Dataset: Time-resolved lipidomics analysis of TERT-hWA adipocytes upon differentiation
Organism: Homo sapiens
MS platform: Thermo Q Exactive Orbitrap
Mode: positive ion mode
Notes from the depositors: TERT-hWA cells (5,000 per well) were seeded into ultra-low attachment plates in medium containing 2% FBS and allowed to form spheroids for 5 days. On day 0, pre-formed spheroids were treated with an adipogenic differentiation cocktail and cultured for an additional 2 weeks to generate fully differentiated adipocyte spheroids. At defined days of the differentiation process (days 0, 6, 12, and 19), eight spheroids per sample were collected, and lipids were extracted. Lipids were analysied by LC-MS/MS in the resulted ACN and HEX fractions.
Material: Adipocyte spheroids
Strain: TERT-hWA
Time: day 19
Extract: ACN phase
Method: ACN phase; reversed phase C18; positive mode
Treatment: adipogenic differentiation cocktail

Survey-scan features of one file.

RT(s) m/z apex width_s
1314 688.522 5.0e4 29
1314 263.082 4.6e4 19
1314 413.323 4.2e4 34
1316 269.075 6.8e4 908
1316 268.155 5.8e4 93
1316 353.194 5.0e4 29
1316 601.472 4.9e4 26
1316 339.178 4.4e4 16
1316 357.204 4.1e4 19
1319 567.893 7.1e4 821
1319 439.873 4.9e4 64
1319 304.212 4.3e4 58
1322 252.051 4.7e4 24
1322 309.284 4.2e4 21
1322 279.194 4.2e4 21
1322 750.560 4.2e4 16
1327 845.701 5.5e4 11
1327 286.274 4.6e4 21
1327 833.243 4.1e4 13
1330 272.259 6.5e4 135
1330 257.175 5.0e4 24
1330 631.810 4.2e4 34
1330 371.102 3.9e4 37
1332 330.264 4.3e4 32
1335 300.254 4.9e4 50
1335 568.325 4.5e4 19
1338 374.327 4.3e4 24
1338 688.201 4.2e4 26
1340 495.835 5.3e4 125
1340 321.205 5.0e4 40
1340 563.822 4.9e4 77
1340 308.941 4.7e4 19
1340 346.032 4.6e4 77
1340 638.657 4.0e4 32
1343 787.842 6.5e4 810
1343 375.214 5.0e4 132
1346 319.285 5.2e4 53
1346 464.294 5.0e4 45
1346 555.177 4.9e4 53
1346 291.194 4.5e4 37
1346 659.515 4.1e4 24
1348 489.877 4.7e4 16
1348 625.850 4.5e4 29
1348 631.810 4.5e4 21
1348 280.176 4.3e4 24
1351 327.382 5.8e4 93
1351 263.082 5.2e4 82
1351 803.545 4.4e4 26
1351 341.267 4.3e4 48
1353 367.210 4.6e4 71
1353 563.371 4.3e4 24
1356 355.282 6.6e4 699
1356 295.943 5.7e4 111
1356 407.279 4.9e4 34
1356 339.178 4.8e4 29
1356 371.101 4.7e4 24
1356 286.165 4.5e4 26
1356 732.553 4.3e4 19
1356 279.194 4.1e4 32
1359 674.776 4.7e4 21
1359 534.864 4.5e4 34
1359 761.824 4.4e4 34
1359 538.146 4.3e4 21
1361 556.944 5.6e4 344
1361 349.237 4.5e4 37
1361 364.931 4.3e4 42
1364 538.801 4.7e4 71
1364 635.880 4.7e4 29
1367 719.855 8.3e4 881
1367 276.181 5.5e4 101
1367 405.264 4.6e4 26
1367 355.173 4.4e4 37
1369 363.930 1.1e5 913
1369 448.351 5.9e4 138
1369 470.813 5.8e4 276
1369 263.163 4.6e4 26
1372 904.834 8.6e4 42
1372 909.790 7.2e4 32
1372 830.809 5.9e4 29
1372 845.800 5.7e4 71
1372 427.246 5.4e4 572
1372 457.351 4.8e4 45
1375 381.341 5.5e4 101
1375 878.819 5.2e4 19
1380 274.171 6.5e4 582
1380 310.223 6.0e4 633
1380 344.035 4.6e4 87
1380 257.211 4.5e4 19
1380 688.201 4.3e4 29
1380 606.788 4.1e4 45
1383 499.906 9.1e4 898
1383 399.250 5.8e4 559
1383 369.298 4.8e4 40
1383 258.207 4.8e4 58
1383 253.121 4.5e4 27
1385 750.560 5.0e4 34
1385 563.371 4.4e4 26
1388 276.217 5.3e4 143
1388 300.254 4.6e4 16
1388 346.032 4.5e4 24
1391 300.114 5.5e4 69
1391 297.279 5.2e4 79
1391 1032.775 4.6e4 34
1393 441.211 5.2e4 74
1393 298.246 4.9e4 95
1393 268.155 4.5e4 26
1393 306.264 4.0e4 19
1396 563.823 5.2e4 53
1396 348.202 4.9e4 130
1396 672.526 4.9e4 159
1396 359.859 4.5e4 26
1398 693.837 4.3e4 27
1401 336.239 4.5e4 26
1404 464.294 5.9e4 40
1404 379.253 5.5e4 74
1404 344.186 5.3e4 42
1404 555.177 4.8e4 32
1404 659.514 4.4e4 42
1404 803.545 4.3e4 40
1406 339.178 4.8e4 58
1406 638.657 4.7e4 32
1406 628.194 4.0e4 21
1412 310.201 6.4e4 188
1412 369.298 4.5e4 24
1417 548.829 1.2e5 919
1417 305.245 7.6e4 764
1417 279.180 6.0e4 257
1417 665.462 5.3e4 37
1417 257.175 5.1e4 109
1417 357.204 4.8e4 79
1417 845.800 4.6e4 16
1417 284.222 4.0e4 21
1420 507.860 4.5e4 32
1420 400.298 4.5e4 19
1422 309.284 5.8e4 64
1422 304.212 4.9e4 61
1422 262.913 4.9e4 32
1422 604.791 4.7e4 32
1425 322.223 5.7e4 85
1425 305.172 5.3e4 109
1425 439.873 5.0e4 48
1425 291.194 4.6e4 40
1425 378.322 4.2e4 16
1428 616.817 9.4e4 948
1428 316.212 5.3e4 42
1428 307.152 4.4e4 24
1430 684.804 8.7e4 879
1430 328.248 4.6e4 37
1430 263.082 4.5e4 24
1433 322.296 5.2e4 37
1436 488.956 8.3e4 506
1436 357.204 5.1e4 61
1436 674.775 4.4e4 21
1438 295.943 5.4e4 34
1438 628.194 5.1e4 13
1438 514.876 4.7e4 19
1441 298.246 5.6e4 103
1441 377.269 5.1e4 164
1441 359.859 3.9e4 21
1444 346.032 5.0e4 29
1444 594.602 4.9e4 27
1444 463.132 4.9e4 24
1446 272.259 5.7e4 50
1446 371.885 4.2e4 19
1446 568.325 4.0e4 21
1449 375.214 5.5e4 64
1449 456.230 5.3e4 170
1449 954.756 4.6e4 26
1451 563.371 4.8e4 42
1454 341.094 4.9e4 45
1454 803.545 4.3e4 19
1454 604.791 4.0e4 13
1457 709.826 8.2e4 849
1457 538.801 5.7e4 66
1457 348.202 4.8e4 53
1459 300.114 5.3e4 82
1459 563.823 4.7e4 19
1462 420.260 6.9e4 286
1462 427.246 5.3e4 111
1462 328.248 4.6e4 21
1462 344.186 4.5e4 82
1465 421.889 5.0e4 64
1465 322.223 4.2e4 37
1467 276.262 4.3e4 40
1470 352.234 5.5e4 270
1470 286.274 4.9e4 21
1470 628.195 4.8e4 13
1470 355.173 4.8e4 45
1470 845.801 4.6e4 50
1473 380.228 4.4e4 34
1475 265.105 5.7e4 199
1475 273.139 5.4e4 19
1475 374.327 4.6e4 34
1478 295.190 5.2e4 236
1478 304.212 5.0e4 40
1478 439.872 4.8e4 50
1478 635.880 4.4e4 77
1481 295.943 5.4e4 48
1481 291.157 4.5e4 45
1481 307.152 4.3e4 37
